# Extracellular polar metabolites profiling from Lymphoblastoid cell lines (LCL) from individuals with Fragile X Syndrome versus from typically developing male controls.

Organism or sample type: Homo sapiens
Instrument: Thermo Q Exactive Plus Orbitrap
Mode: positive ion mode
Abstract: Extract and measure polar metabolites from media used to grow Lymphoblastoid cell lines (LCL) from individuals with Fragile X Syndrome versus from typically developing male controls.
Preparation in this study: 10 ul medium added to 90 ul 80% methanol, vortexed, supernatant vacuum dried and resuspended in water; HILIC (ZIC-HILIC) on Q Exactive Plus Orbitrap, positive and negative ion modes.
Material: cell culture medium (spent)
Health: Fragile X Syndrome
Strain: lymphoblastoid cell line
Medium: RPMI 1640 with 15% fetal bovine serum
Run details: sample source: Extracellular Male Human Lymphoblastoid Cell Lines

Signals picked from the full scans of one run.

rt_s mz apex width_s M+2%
501 193.097 1.2e5 14 -
501 142.086 9.0e4 9 -
501 72.045 8.8e4 46 -
501 108.081 6.9e4 21 -
502 79.042 4.1e5 14 -
502 130.058 3.7e5 16 -
502 147.089 3.3e5 11 -
502 130.098 2.9e5 13 -
502 147.133 2.7e5 14 -
502 539.097 1.8e5 14 -
502 225.123 1.6e5 13 -
502 83.050 1.2e5 14 -
502 316.054 1.1e5 11 -
502 98.024 1.1e5 11 -
502 241.154 8.7e4 23 -
504 286.150 2.9e5 11 -
504 402.127 1.4e5 14 -
504 359.090 1.2e5 17 -
504 139.086 1.2e5 37 -
504 481.118 1.1e5 10 -
504 169.097 1.0e5 14 -
505 160.108 1.9e5 14 -
505 130.031 1.6e5 13 -
505 147.092 1.3e5 14 -
505 70.029 9.5e4 14 -
506 335.049 3.2e5 14 -
506 230.007 1.7e5 10 -
506 188.012 1.6e5 17 -
506 476.091 1.5e5 10 -
506 211.028 8.9e4 29 -
506 445.164 8.1e4 17 -
506 232.002 6.6e4 9 -
508 186.017 3.2e5 16 -
508 357.031 2.9e5 13 -
508 212.100 2.8e5 13 -
508 261.144 1.5e5 13 -
508 143.081 1.3e5 65 -
508 359.026 1.3e5 10 -
508 239.102 1.2e5 21 -
508 134.058 7.5e4 10 -
509 321.033 1.9e5 10 -
509 143.154 1.9e5 264 -
509 345.075 1.8e5 10 -
509 167.081 1.2e5 40 -
509 295.113 1.0e5 12 -
509 525.082 8.9e4 7 -
509 137.107 8.4e4 98 -
511 317.095 1.3e5 13 -
511 301.099 1.1e5 6 -
511 366.031 9.2e4 9 -
511 114.105 6.5e4 67 -
512 343.015 1.8e5 9 -
512 331.059 1.7e5 6 -
512 120.044 1.5e5 12 -
512 117.066 9.7e4 19 -
512 192.998 9.6e4 6 -
512 115.095 5.8e4 7 -
514 267.097 1.3e5 13 -
514 576.192 7.4e4 14 -
514 171.017 5.6e4 6 -
514 155.118 4.7e4 6 -
515 226.116 7.6e4 12 -
517 358.015 7.9e4 7 -
518 438.201 2.0e5 14 -
518 214.006 1.2e5 20 -
518 185.165 9.4e4 82 -
518 271.077 7.6e4 7 -
518 182.092 5.3e4 22 -
519 361.058 2.7e5 17 -
519 265.069 2.6e5 13 -
519 257.128 1.7e5 23 -
519 341.315 1.3e5 30 -
519 88.112 6.7e4 12 -
521 144.982 3.3e5 79 -
521 339.064 2.5e5 16 -
521 912.726 1.1e5 19 -
521 219.097 1.0e5 17 -
521 136.087 8.8e4 98 -
521 164.128 8.6e4 65 -
521 207.998 7.8e4 14 -
521 381.078 7.8e4 32 -
521 108.056 6.5e4 33 -
521 318.085 6.1e4 9 -
522 148.053 4.0e5 13 -
522 198.088 2.9e5 7 -
522 228.111 2.5e5 11 -
522 181.108 2.4e5 13 -
522 87.044 2.4e5 14 -
522 912.661 2.1e5 7 -
522 245.006 2.0e5 16 -
522 264.059 1.3e5 9 -
522 383.040 1.1e5 16 -
522 359.049 9.8e4 17 -
522 182.081 8.6e4 21 -
522 151.086 8.5e4 16 -
522 148.046 7.6e4 10 -
522 126.066 7.4e4 71 -
522 291.949 7.2e4 11 -
522 164.082 6.8e4 14 -
524 73.077 4.0e5 10 -
